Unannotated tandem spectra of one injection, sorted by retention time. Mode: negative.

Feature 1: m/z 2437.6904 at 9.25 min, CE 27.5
|m/z|Relative (%)|
|:-:|:-:|
|1180.768|69|
|369.467|55|
|350.326|49|
|339.804|46|
|281.251|46|
|279.232|100|
|202.365|37|
|169.214|33|

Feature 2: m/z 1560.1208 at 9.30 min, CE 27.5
|m/z|Relative (%)|
|:-:|:-:|
|1540.667|4|
|1115.839|3|
|1093.659|3|
|742.539|36|
|480.310|7|
|441.072|2|
|281.249|3|
|279.258|2|
|279.233|100|
|269.419|2|
|268.845|2|
|255.233|32|
|252.935|2|
|217.492|2|
|182.335|2|
|168.915|2|

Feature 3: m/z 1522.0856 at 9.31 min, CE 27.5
|m/z|Relative (%)|
|:-:|:-:|
|1420.363|6|
|1242.493|7|
|812.739|7|
|722.083|6|
|452.276|8|
|304.236|24|
|303.233|100|
|289.911|6|
|283.348|8|
|281.249|15|
|259.246|6|
|255.233|32|
|217.416|6|
|173.588|6|
|166.245|6|
|131.355|5|

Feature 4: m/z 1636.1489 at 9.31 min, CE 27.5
|m/z|Relative (%)|
|:-:|:-:|
|614.338|23|
|470.057|20|
|305.247|25|
|303.232|51|
|281.248|60|
|279.232|100|
|213.757|17|
|121.324|14|
|116.412|14|
|115.395|12|

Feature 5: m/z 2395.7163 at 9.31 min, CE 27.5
|m/z|Relative (%)|
|:-:|:-:|
|1526.716|21|
|1116.089|22|
|768.559|34|
|482.501|19|
|364.462|16|
|303.232|28|
|281.250|32|
|279.233|100|
|255.234|16|
|214.754|12|
|195.702|12|

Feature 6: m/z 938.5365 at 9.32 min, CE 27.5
|m/z|Relative (%)|
|:-:|:-:|
|848.640|14|
|462.271|11|
|313.683|11|
|112.987|100|
|91.974|16|
|71.928|9|

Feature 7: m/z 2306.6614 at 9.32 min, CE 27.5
|m/z|Relative (%)|
|:-:|:-:|
|1135.143|24|
|551.203|18|
|545.890|20|
|541.362|21|
|355.070|17|
|339.634|19|
|303.233|100|
|281.250|24|
|220.173|16|

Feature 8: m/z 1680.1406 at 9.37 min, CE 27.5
|m/z|Relative (%)|
|:-:|:-:|
|1539.295|100|
|912.155|96|
|738.990|94|
|717.422|99|
|279.233|98|
|214.140|62|
|211.525|61|
|174.172|60|
|171.430|51|
|161.519|55|
|143.218|49|
|139.775|54|

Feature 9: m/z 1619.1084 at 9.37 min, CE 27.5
|m/z|Relative (%)|
|:-:|:-:|
|1393.189|12|
|835.537|100|
|593.291|12|
|553.280|12|
|447.740|10|
|391.226|11|
|378.811|11|
|367.006|8|
|303.234|8|
|281.248|23|
|255.507|9|
|255.233|35|
|241.012|11|
|213.186|7|
|152.632|9|
|141.741|6|
|121.621|5|
|114.517|5|

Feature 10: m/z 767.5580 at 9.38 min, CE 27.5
|m/z|Relative (%)|
|:-:|:-:|
|620.696|8|
|305.239|16|
|304.237|42|
|303.234|37|
|288.293|100|
|282.253|18|
|281.249|13|
|256.236|18|
|254.915|10|
|241.218|43|
|104.951|8|
|91.975|33|
|53.925|5|

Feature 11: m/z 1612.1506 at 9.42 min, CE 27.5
|m/z|Relative (%)|
|:-:|:-:|
|860.792|9|
|768.558|24|
|714.695|11|
|658.926|8|
|347.764|9|
|336.302|8|
|285.012|8|
|281.249|37|
|279.233|100|
|255.233|12|
|222.922|7|

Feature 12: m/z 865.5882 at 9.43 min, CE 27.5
|m/z|Relative (%)|
|:-:|:-:|
|742.600|9|
|449.865|7|
|431.471|8|
|344.734|8|
|327.234|20|
|269.248|16|
|163.954|7|
|112.987|100|
|102.983|7|
|91.973|23|

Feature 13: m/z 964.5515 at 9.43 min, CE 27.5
|m/z|Relative (%)|
|:-:|:-:|
|764.647|14|
|259.126|13|
|235.790|15|
|153.162|14|
|112.987|100|
|91.975|60|

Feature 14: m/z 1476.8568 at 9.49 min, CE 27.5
|m/z|Relative (%)|
|:-:|:-:|
|1476.874|63|
|1169.774|16|
|535.872|10|
|306.083|100|
|297.024|8|
|186.042|9|
|158.048|23|
|113.027|9|
|105.981|8|

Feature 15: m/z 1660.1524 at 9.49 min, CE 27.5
|m/z|Relative (%)|
|:-:|:-:|
|866.760|11|
|792.558|41|
|592.486|10|
|480.305|10|
|479.953|10|
|469.642|10|
|418.453|8|
|329.249|100|
|296.753|8|
|285.260|19|
|255.233|59|
|162.622|6|
|150.015|5|

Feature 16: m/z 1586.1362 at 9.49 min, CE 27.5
|m/z|Relative (%)|
|:-:|:-:|
|1450.332|13|
|857.613|12|
|769.557|23|
|768.560|18|
|742.546|18|
|703.398|12|
|589.009|14|
|306.501|10|
|306.253|21|
|305.250|65|
|285.491|10|
|281.249|10|
|280.236|26|
|279.233|100|
|267.852|9|
|256.238|15|
|255.234|45|
|210.040|8|
|202.494|8|
|191.707|7|
|162.362|7|
|132.623|7|

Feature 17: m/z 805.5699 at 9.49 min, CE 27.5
|m/z|Relative (%)|
|:-:|:-:|
|660.369|11|
|560.953|12|
|387.469|12|
|307.219|13|
|288.294|14|
|282.245|14|
|281.239|50|
|280.236|100|
|279.233|71|
|257.240|19|
|256.237|35|
|255.233|25|
|199.046|10|
|99.932|11|
|97.049|10|
|91.973|24|
|83.868|11|
|68.953|9|

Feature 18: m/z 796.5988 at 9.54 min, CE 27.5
|m/z|Relative (%)|
|:-:|:-:|
|736.578|6|
|466.294|4|
|448.283|1|
|288.294|1|
|287.286|100|
|241.218|33|
|168.044|3|
|91.977|2|

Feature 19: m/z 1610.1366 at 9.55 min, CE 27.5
|m/z|Relative (%)|
|:-:|:-:|
|1595.967|40|
|1072.965|32|
|964.269|31|
|886.370|37|
|742.543|47|
|585.377|27|
|527.578|29|
|477.243|29|
|364.058|24|
|329.249|97|
|279.233|100|
|269.383|27|
|255.234|62|
|234.971|22|
|199.560|26|
|176.695|24|

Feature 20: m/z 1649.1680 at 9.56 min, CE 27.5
|m/z|Relative (%)|
|:-:|:-:|
|1494.641|96|
|1252.697|98|
|1112.406|100|
|1016.485|96|
|461.017|80|
|386.257|68|
|320.965|80|
|305.250|78|
|237.795|62|
|214.571|64|
|208.349|62|
|203.541|58|
|155.027|57|
|147.987|52|
|147.517|49|

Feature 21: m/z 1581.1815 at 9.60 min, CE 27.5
|m/z|Relative (%)|
|:-:|:-:|
|768.555|34|
|737.585|32|
|480.310|7|
|466.295|7|
|305.249|100|
|305.220|3|
|288.293|95|
|288.262|6|
|287.287|4|
|279.232|6|
|255.233|30|
|246.197|3|
|241.219|32|
|224.071|3|
|207.017|3|
|178.468|3|
|175.361|3|
|168.045|4|
|164.658|2|
|136.005|2|
|113.340|2|

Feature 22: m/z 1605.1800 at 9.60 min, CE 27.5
|m/z|Relative (%)|
|:-:|:-:|
|1593.278|12|
|1500.149|13|
|792.559|31|
|737.586|41|
|477.578|10|
|473.734|9|
|399.629|11|
|398.915|9|
|363.072|9|
|355.546|12|
|329.248|73|
|288.293|100|
|285.260|16|
|255.234|28|
|241.217|26|
|168.782|7|
|165.078|7|
|148.872|7|
|144.798|6|
|138.005|6|
|129.366|6|

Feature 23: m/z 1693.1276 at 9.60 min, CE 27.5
|m/z|Relative (%)|
|:-:|:-:|
|1026.402|3|
|886.555|70|
|885.551|100|
|660.854|3|
|601.279|3|
|599.324|4|
|588.221|2|
|582.315|6|
|581.312|15|
|420.260|5|
|419.258|20|
|304.237|7|
|303.233|35|
|297.039|5|
|284.269|8|
|283.293|3|
|283.264|38|
|259.245|2|
|259.022|4|
|241.013|35|
|223.003|8|
|152.997|9|

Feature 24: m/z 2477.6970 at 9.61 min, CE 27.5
|m/z|Relative (%)|
|:-:|:-:|
|2285.698|6|
|1724.969|6|
|956.986|5|
|886.557|20|
|885.552|100|
|596.851|5|
|581.311|12|
|550.538|5|
|419.258|14|
|323.924|4|
|307.122|4|
|303.234|15|
|301.186|4|
|283.264|25|
|259.245|4|
|242.046|4|
|241.013|18|
|223.003|5|
|184.986|3|

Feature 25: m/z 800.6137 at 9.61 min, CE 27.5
|m/z|Relative (%)|
|:-:|:-:|
|740.586|11|
|291.303|23|
|290.299|55|
|289.296|100|
|289.266|14|
|288.292|84|
|278.066|8|
|243.225|18|
|242.221|24|
|241.219|27|
|91.980|11|
|91.974|71|

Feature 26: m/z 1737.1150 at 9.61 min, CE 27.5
|m/z|Relative (%)|
|:-:|:-:|
|1295.842|10|
|886.554|54|
|885.553|100|
|581.311|11|
|444.626|6|
|419.258|9|
|345.930|6|
|303.233|21|
|283.266|21|
|241.013|22|
|205.896|6|
|152.996|7|
|140.114|4|
|135.065|4|
|120.138|4|

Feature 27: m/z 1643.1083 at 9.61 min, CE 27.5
|m/z|Relative (%)|
|:-:|:-:|
|885.554|100|
|581.309|12|
|500.891|9|
|440.054|8|
|419.257|20|
|388.100|9|
|320.635|8|
|303.233|23|
|301.045|9|
|283.263|21|
|241.013|24|
|235.948|7|
|137.956|5|

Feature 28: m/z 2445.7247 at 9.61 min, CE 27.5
|m/z|Relative (%)|
|:-:|:-:|
|2207.776|21|
|2068.069|22|
|1096.362|19|
|886.555|47|
|885.546|100|
|581.312|14|
|463.528|16|
|419.259|15|
|403.998|13|
|305.249|32|
|303.234|27|
|283.265|32|
|256.026|13|
|241.012|24|
|169.319|11|

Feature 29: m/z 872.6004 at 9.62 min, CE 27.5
|m/z|Relative (%)|
|:-:|:-:|
|771.488|6|
|305.251|14|
|287.219|6|
|199.158|7|
|111.853|5|
|91.975|49|
|89.025|100|
|81.034|6|
|74.915|5|
|65.037|5|
|62.967|5|

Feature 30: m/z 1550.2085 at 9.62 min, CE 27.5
|m/z|Relative (%)|
|:-:|:-:|
|1126.697|21|
|818.044|20|
|782.684|27|
|764.769|22|
|737.580|37|
|362.673|17|
|343.657|19|
|288.293|100|
|281.112|19|
|241.219|33|
|229.541|15|
|156.767|13|

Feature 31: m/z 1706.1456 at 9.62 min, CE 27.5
|m/z|Relative (%)|
|:-:|:-:|
|1527.547|38|
|885.550|100|
|343.036|22|
|329.250|28|
|321.502|23|
|227.111|19|
|174.235|18|
|154.362|15|
|149.036|18|
|147.176|16|
|145.934|15|
|144.065|13|
|131.598|13|
|130.741|16|
|127.310|15|

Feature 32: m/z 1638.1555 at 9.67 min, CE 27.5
|m/z|Relative (%)|
|:-:|:-:|
|1552.793|5|
|885.550|90|
|794.572|19|
|768.558|19|
|581.310|13|
|506.328|5|
|480.306|5|
|462.294|4|
|419.257|14|
|348.427|4|
|330.251|10|
|329.247|18|
|306.253|9|
|305.249|100|
|303.233|27|
|297.037|5|
|283.266|22|
|281.250|17|
|279.235|4|
|255.233|34|
|241.012|15|
|152.997|8|

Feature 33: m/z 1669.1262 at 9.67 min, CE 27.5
|m/z|Relative (%)|
|:-:|:-:|
|1620.124|2|
|886.550|2|
|885.551|100|
|840.668|1|
|605.249|1|
|601.280|3|
|599.322|4|
|586.855|1|
|581.310|13|
|439.225|2|
|437.266|1|
|419.258|15|
|315.051|1|
|303.233|28|
|297.038|5|
|283.294|2|
|283.264|26|
|259.243|3|
|259.023|2|
|241.013|20|
|223.003|5|
|152.997|5|

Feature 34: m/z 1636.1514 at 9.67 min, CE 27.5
|m/z|Relative (%)|
|:-:|:-:|
|792.558|33|
|768.553|33|
|480.313|15|
|342.713|7|
|329.249|63|
|305.282|11|
|305.249|100|
|303.232|7|
|285.261|10|
|281.250|8|
|280.373|5|
|266.638|5|
|261.284|6|
|255.233|65|
|233.435|6|
|204.820|5|
|152.529|4|
|146.870|4|
|133.719|5|

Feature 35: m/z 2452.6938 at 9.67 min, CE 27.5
|m/z|Relative (%)|
|:-:|:-:|
|886.554|22|
|885.550|100|
|581.311|11|
|419.257|9|
|303.233|19|
|297.039|5|
|283.265|26|
|241.013|18|
|215.883|4|
|213.479|5|
|190.611|4|
|184.585|4|

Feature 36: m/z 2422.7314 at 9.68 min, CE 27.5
|m/z|Relative (%)|
|:-:|:-:|
|886.548|24|
|885.554|100|
|845.949|18|
|768.557|17|
|639.121|15|
|599.319|14|
|583.817|15|
|539.768|21|
|305.249|53|
|303.233|21|
|283.264|26|
|281.247|18|
|259.385|11|
|255.233|28|
|241.014|17|
|213.564|11|

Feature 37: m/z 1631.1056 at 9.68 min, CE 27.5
|m/z|Relative (%)|
|:-:|:-:|
|1321.658|34|
|1260.931|29|
|1171.548|30|
|886.557|65|
|885.551|100|
|844.854|26|
|809.966|29|
|697.959|26|
|656.763|24|
|303.232|40|
|283.851|21|
|255.964|18|
|254.119|20|
|206.000|19|
|190.529|19|
|174.298|16|

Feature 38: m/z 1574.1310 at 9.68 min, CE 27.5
|m/z|Relative (%)|
|:-:|:-:|
|799.420|43|
|730.540|54|
|503.151|37|
|444.830|38|
|426.150|40|
|425.292|40|
|305.249|100|
|279.232|45|
|255.232|51|
|189.025|30|
|115.883|19|
|109.497|21|

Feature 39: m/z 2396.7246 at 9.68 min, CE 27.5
|m/z|Relative (%)|
|:-:|:-:|
|1198.694|47|
|802.451|34|
|726.819|32|
|458.931|36|
|424.215|34|
|305.249|100|
|212.683|22|

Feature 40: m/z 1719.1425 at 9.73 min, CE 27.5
|m/z|Relative (%)|
|:-:|:-:|
|1413.948|21|
|886.549|75|
|885.552|100|
|631.087|18|
|542.962|18|
|455.850|15|
|419.259|17|
|389.747|16|
|314.512|14|
|303.233|57|
|283.265|54|
|241.013|44|
|223.003|13|
|202.344|12|
|187.057|11|
|179.319|12|
|166.552|10|

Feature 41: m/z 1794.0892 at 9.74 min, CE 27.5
|m/z|Relative (%)|
|:-:|:-:|
|1390.335|27|
|1122.179|31|
|1117.594|27|
|886.539|40|
|885.552|100|
|825.055|25|
|804.671|31|
|430.373|23|
|419.255|30|
|303.233|36|
|283.264|44|
|257.071|17|
|204.101|18|
|163.109|15|
|145.516|13|

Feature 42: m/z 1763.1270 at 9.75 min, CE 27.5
|m/z|Relative (%)|
|:-:|:-:|
|1570.016|18|
|886.558|23|
|885.546|100|
|635.699|17|
|581.311|17|
|569.990|19|
|303.234|29|
|283.265|20|
|241.011|14|
|203.821|11|
|171.528|11|
|152.997|8|
|144.370|10|

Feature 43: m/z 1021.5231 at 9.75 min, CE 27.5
|m/z|Relative (%)|
|:-:|:-:|
|885.555|100|
|771.164|20|
|456.718|20|
|337.348|17|
|303.233|41|
|283.265|35|
|241.013|32|
|91.975|97|

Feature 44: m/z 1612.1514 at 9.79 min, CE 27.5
|m/z|Relative (%)|
|:-:|:-:|
|825.477|6|
|768.556|24|
|591.617|4|
|480.311|5|
|321.738|4|
|305.249|100|
|279.233|12|
|255.233|31|
|214.258|3|
|189.404|3|
|177.814|3|
|148.882|3|
|148.567|3|
|133.102|3|
|126.677|3|

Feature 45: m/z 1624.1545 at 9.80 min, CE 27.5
|m/z|Relative (%)|
|:-:|:-:|
|942.803|54|
|698.689|55|
|344.347|42|
|305.249|100|
|303.233|99|
|294.224|37|
|279.234|45|
|241.790|42|
|236.461|40|
|114.643|25|

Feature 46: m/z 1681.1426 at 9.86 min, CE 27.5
|m/z|Relative (%)|
|:-:|:-:|
|1315.787|88|
|1237.107|100|
|665.094|76|
|577.617|80|
|210.719|67|
|121.529|42|

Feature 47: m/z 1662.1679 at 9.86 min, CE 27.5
|m/z|Relative (%)|
|:-:|:-:|
|601.474|34|
|455.722|28|
|329.250|60|
|316.130|31|
|311.530|31|
|305.250|100|
|255.234|33|
|217.107|23|
|187.818|27|
|179.426|21|
|152.574|19|
|141.706|17|
|140.535|18|
|135.627|19|

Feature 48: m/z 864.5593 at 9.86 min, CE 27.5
|m/z|Relative (%)|
|:-:|:-:|
|864.560|84|
|592.140|29|
|284.268|45|
|280.236|48|
|244.171|33|
|224.005|27|
|187.044|28|
|140.979|31|
|91.973|100|
|84.877|28|

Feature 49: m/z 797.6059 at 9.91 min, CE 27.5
|m/z|Relative (%)|
|:-:|:-:|
|737.578|6|
|466.294|4|
|288.293|100|
|287.286|2|
|241.218|32|
|224.070|2|
|168.044|2|
|91.975|4|

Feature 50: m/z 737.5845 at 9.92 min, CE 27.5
|m/z|Relative (%)|
|:-:|:-:|
|376.732|7|
|288.293|100|
|256.237|13|
|243.169|7|
|241.217|25|
|228.206|10|
|227.202|18|
|168.044|9|
|91.977|24|

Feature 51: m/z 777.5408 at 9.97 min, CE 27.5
|m/z|Relative (%)|
|:-:|:-:|
|709.547|5|
|651.272|5|
|578.137|5|
|569.920|5|
|545.526|5|
|304.968|4|
|288.293|100|
|253.218|5|
|241.218|29|
|91.974|15|
|81.900|4|
|77.892|4|
|65.892|3|

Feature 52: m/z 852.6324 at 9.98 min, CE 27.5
|m/z|Relative (%)|
|:-:|:-:|
|792.613|22|
|525.837|4|
|480.309|9|
|465.465|4|
|329.248|100|
|329.220|2|
|303.233|28|
|301.215|15|
|285.259|27|
|283.265|7|
|281.249|11|
|255.233|65|
|224.070|6|
|196.072|3|
|168.044|24|
|91.977|12|
|78.959|7|

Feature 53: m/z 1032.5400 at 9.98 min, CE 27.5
|m/z|Relative (%)|
|:-:|:-:|
|671.678|15|
|600.941|12|
|378.914|11|
|252.210|11|
|180.974|10|
|137.025|10|
|112.987|100|
|91.977|50|
|75.979|8|
|75.082|9|

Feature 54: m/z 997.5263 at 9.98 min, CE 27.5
|m/z|Relative (%)|
|:-:|:-:|
|989.347|22|
|861.550|55|
|660.706|21|
|498.525|21|
|487.264|25|
|439.679|19|
|339.877|19|
|241.013|29|
|219.785|21|
|165.119|21|
|91.975|100|

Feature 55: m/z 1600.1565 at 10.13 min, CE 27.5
|m/z|Relative (%)|
|:-:|:-:|
|1325.244|19|
|1136.928|17|
|769.565|18|
|757.553|15|
|756.558|29|
|314.173|13|
|306.252|19|
|305.249|100|
|293.249|15|
|280.236|15|
|279.234|96|
|269.249|29|
|255.234|38|
|211.817|10|

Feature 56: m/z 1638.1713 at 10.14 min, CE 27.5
|m/z|Relative (%)|
|:-:|:-:|
|1534.690|14|
|1311.767|15|
|1291.906|16|
|1100.270|16|
|794.577|16|
|331.264|34|
|306.252|20|
|305.249|100|
|256.239|13|
|255.233|34|
|159.186|8|
|151.695|8|
|136.116|9|

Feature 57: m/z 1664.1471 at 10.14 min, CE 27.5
|m/z|Relative (%)|
|:-:|:-:|
|1611.587|85|
|551.229|60|
|488.839|70|
|485.455|63|
|443.495|69|
|305.252|100|
|174.103|54|
|158.315|42|
|145.920|59|
|119.309|39|

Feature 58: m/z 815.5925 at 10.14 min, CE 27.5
|m/z|Relative (%)|
|:-:|:-:|
|779.701|22|
|305.238|62|
|304.236|100|
|303.233|57|
|301.708|24|
|263.815|18|
|111.993|19|
|91.975|94|
|77.894|18|
|74.083|19|

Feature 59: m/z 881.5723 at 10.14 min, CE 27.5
|m/z|Relative (%)|
|:-:|:-:|
|473.136|20|
|467.650|19|
|332.268|46|
|331.266|60|
|306.255|33|
|305.250|60|
|282.253|25|
|281.247|42|
|224.073|23|
|155.034|20|
|112.987|100|
|91.974|70|

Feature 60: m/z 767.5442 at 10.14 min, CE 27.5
|m/z|Relative (%)|
|:-:|:-:|
|633.318|16|
|306.251|83|
|305.249|100|
|282.252|15|
|281.248|41|
|213.994|14|
|172.795|14|
|91.973|45|
|72.879|14|

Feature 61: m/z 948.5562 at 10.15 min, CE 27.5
|m/z|Relative (%)|
|:-:|:-:|
|819.799|18|
|765.069|24|
|551.670|18|
|417.415|20|
|328.693|26|
|123.098|20|
|112.987|100|
|91.977|79|
|82.944|17|
|69.909|18|

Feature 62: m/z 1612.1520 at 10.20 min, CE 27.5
|m/z|Relative (%)|
|:-:|:-:|
|1508.890|1|
|1019.950|1|
|768.557|34|
|599.884|1|
|480.310|10|
|462.299|2|
|305.285|3|
|305.249|100|
|305.213|2|
|303.234|1|
|283.264|2|
|277.217|4|
|261.259|1|
|255.233|31|
|224.070|2|
|168.044|2|

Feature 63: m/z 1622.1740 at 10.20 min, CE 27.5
|m/z|Relative (%)|
|:-:|:-:|
|1456.708|18|
|1438.827|17|
|1006.320|19|
|779.581|28|
|778.576|23|
|768.558|22|
|657.241|17|
|611.872|15|
|470.394|15|
|448.737|17|
|339.924|14|
|306.251|34|
|305.249|98|
|304.236|19|
|303.234|100|
|255.627|10|
|255.234|27|
|175.855|10|

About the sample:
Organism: Mus musculus
Instrument: Thermo Q Exactive Orbitrap
Sample: medium: linoleic acid-enriched diet; material: blood plasma; treatment: dimethyl fumarate; diet: LA; sample source: Plasma; chromatography: Reversed phase; Thermo Acclaim C30 (150 x 2.1mm,3um)
Project: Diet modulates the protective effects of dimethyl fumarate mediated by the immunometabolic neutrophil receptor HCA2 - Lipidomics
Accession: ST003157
